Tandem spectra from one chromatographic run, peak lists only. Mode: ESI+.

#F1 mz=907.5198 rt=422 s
# High
553.2207 554.2248 839.4894
# Mid
525.2360 583.2520 584.2670 629.2382 840.4936
# Low
226.9544 249.9192 261.2091 299.0692 329.0315 461.2935 526.2372 553.1417 750.5438 841.5026

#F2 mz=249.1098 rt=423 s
# High
81.0711 87.0453 161.0837 249.1120
# Mid
90.9785 109.1022 137.0831 179.0949 246.8122

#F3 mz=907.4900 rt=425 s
# High
553.2216 554.2220 583.2551 839.4904 840.4988
# Mid
629.2528
# Low
91.0587 158.9656 167.0575 270.9881 329.0318 523.5117 525.2311 584.2659 827.5357 841.5042

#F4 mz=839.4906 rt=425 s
# High
583.2522 839.4919
# Mid
270.9861 329.0277 584.2573
# Low
90.9780 91.9244 158.9660 226.9553 289.0006 301.2122 302.2158 330.0342 585.2619

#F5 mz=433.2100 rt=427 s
# High
155.0703 433.2066
# Mid
90.9780 111.0456 156.0755 162.9976 173.0831 217.1106 389.1870
# Low
83.0504 87.0452 101.0608 129.0566 149.0248 230.9887 246.7995 387.3305 429.2829

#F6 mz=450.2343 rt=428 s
# High
155.0703 433.2067
# Mid
111.0444 156.0759 173.0808 217.1105 315.1909 389.1788 434.2107
# Low
81.0712 83.0502 91.9278 127.0770 129.0563 261.1362 410.4427 433.1515 435.2232

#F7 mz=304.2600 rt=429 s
# High
304.2636
# Mid
90.9781 287.2415
# Low
81.0711 87.0454 95.0869 98.0616 109.1022 117.8807 121.1022 133.1024 147.1182 178.9465 186.1149 201.1659 213.1662 269.2296 287.2123

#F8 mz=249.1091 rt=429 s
# High
87.0454 161.0841 249.1124
# Mid
81.0711 90.9779 110.0728 110.8569 124.0885 136.0895 138.0717 161.0722 197.1371 229.8058

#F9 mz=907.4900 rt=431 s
# High
553.2335 583.2534 839.4894 840.4944
# Mid
554.2362 584.2685
# Low
81.9010 91.0587 127.9293 158.9655 226.9546 270.9883 320.1667 329.0323 355.0744 461.2934 498.5277 841.5014

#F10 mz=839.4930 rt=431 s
# High
583.2520 839.4916
# Mid
270.9905 329.0277 584.2556
# Low
90.9780 158.9654 198.9675 226.9559 262.2553 286.9879 289.0024 301.2168 580.9276 585.2604 608.4299 609.4315 615.5028

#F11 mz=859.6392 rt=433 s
# High
859.6408
# Low
130.0865 153.9032 162.8725 198.9775 236.1853 385.2090 463.2729

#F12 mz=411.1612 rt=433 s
# High
411.1621
# Mid
343.2228
# Low
87.0452 90.9778 148.9827 155.1447 188.0935 224.1206 299.1968 344.2280 345.1684 394.0525

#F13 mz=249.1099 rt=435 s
# High
81.0710 161.0835 249.1126
# Mid
87.0453 104.8558 137.0836

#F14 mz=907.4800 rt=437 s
# High
583.2537 839.4920 840.4924
# Mid
329.0321 553.2339 584.2648
# Low
90.9777 270.9881 362.9321 429.0984 447.3524 461.2980 549.8113 629.2333 631.2624 650.3174 716.1138 841.5104

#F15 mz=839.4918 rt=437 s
# High
583.2522 839.4916
# Mid
270.9855 329.0268 584.2563
# Low
91.9251 198.9666 226.9546 238.0389 262.2561 286.9862 288.9999 301.2116 585.2684 615.4976 718.9496 837.0260

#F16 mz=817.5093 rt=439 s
# High
591.4960 592.4988
# Mid
353.2657 579.2819 817.5034
# Low
354.2755 593.5143

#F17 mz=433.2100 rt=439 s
# High
155.0703 162.9977 433.2056
# Mid
111.0457 156.0758 173.0813 217.1065
# Low
87.0451 90.9780 101.0615 109.1019 127.0774 129.0560 135.0040 149.0243 230.9880 389.1863

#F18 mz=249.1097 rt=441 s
# High
87.0453 137.0831 161.0837 249.1123
# Mid
80.0943 81.0711 90.9783 91.9284 104.9354 166.9283 202.1107 218.8315

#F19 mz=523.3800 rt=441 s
# High
523.3790
# Mid
381.3365
# Low
109.1019 114.8990 135.1182 175.9608 175.9759 252.8804 252.9702 298.2762 349.3351 440.8577 455.1949 507.5210

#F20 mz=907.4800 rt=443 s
# High
583.2537 839.4924 840.4916
# Mid
226.9554 270.9905 329.0339 553.2328 584.2671 841.5093
# Low
90.9779 91.0587 91.9280 158.9658 359.0349 554.2405 569.2227 619.9974 724.1171

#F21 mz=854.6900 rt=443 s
# High
147.1189 161.1348 397.3829
# Mid
81.0711 95.0868 109.1026 135.1181 149.1341 203.1823 398.3936
# Low
83.0865 107.0869 111.1182 123.1179 133.1021 175.1499 243.2151 648.8681

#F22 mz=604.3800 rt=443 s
# High
87.0446 177.1272 207.1015 263.1686
# Mid
121.0664
# Low
85.0772 90.9781 137.1360 158.9655 163.0764 178.1324 189.0315 208.1068 219.1405 226.9539 264.1698 335.2024 462.3516

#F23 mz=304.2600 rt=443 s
# High
304.2635
# Mid
81.0711 287.2398
# Low
79.0557 87.0450 88.0443 90.9778 95.0871 98.0613 109.1025 123.1181 133.1024 147.1190 163.1499 235.7749 245.0661 269.2287 288.2437

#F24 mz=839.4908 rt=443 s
# High
583.2522 839.4915
# Mid
270.9857 329.0279 584.2553
# Low
90.9778 158.9657 182.9725 198.9668 226.9546 228.9778 286.9843 301.2165 585.2595

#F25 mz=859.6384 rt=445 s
# High
859.6417
# Low
110.9520 148.9834 160.9257 198.9771 463.2727 840.6713

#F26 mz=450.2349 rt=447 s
# High
155.0702 433.2072
# Mid
173.0811 217.1069 389.1841 434.2089
# Low
83.0504 83.0867 109.1022 111.0457 129.0563 156.0755 174.0855 261.1361 315.1958 334.8833 345.1620 386.8351

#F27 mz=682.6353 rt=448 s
# High
262.2569 280.2638 664.6218 665.6274
# Mid
81.0708 83.0867 95.0869 245.2295 263.2606 281.2699 298.2788 343.2238
# Low
90.0559 109.1021 549.0465 646.6240 647.6288 666.6420

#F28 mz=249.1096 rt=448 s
# High
87.0456 161.0840 249.1130
# Mid
81.0710 90.9779 95.0615 125.0429 137.0835 179.0943 228.0390
# Low
97.9317 103.1286 120.1435

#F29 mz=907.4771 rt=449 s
# High
553.2207 583.2507 839.4899 840.4948
# Mid
90.9781 226.9552 554.2340 584.2657 629.2435
# Low
132.8304 158.9653 213.0035 270.9883 320.3514 329.0330 355.0742 359.0361 841.5060

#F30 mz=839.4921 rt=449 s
# High
583.2519 839.4927
# Mid
270.9901 329.0276 584.2565
# Low
90.9781 226.9519 288.9999 301.2168 330.0332 585.2653 615.5058 683.4337 693.7967 704.6282 732.7515 734.3459 763.5595

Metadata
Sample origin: Zea mays
MS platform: Q-Exactive
Study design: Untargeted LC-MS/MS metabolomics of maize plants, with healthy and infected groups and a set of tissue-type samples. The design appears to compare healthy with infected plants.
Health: healthy
Method: Q-Exactive LC-MS/MS
Dataset: 3D-Maize I
Accession: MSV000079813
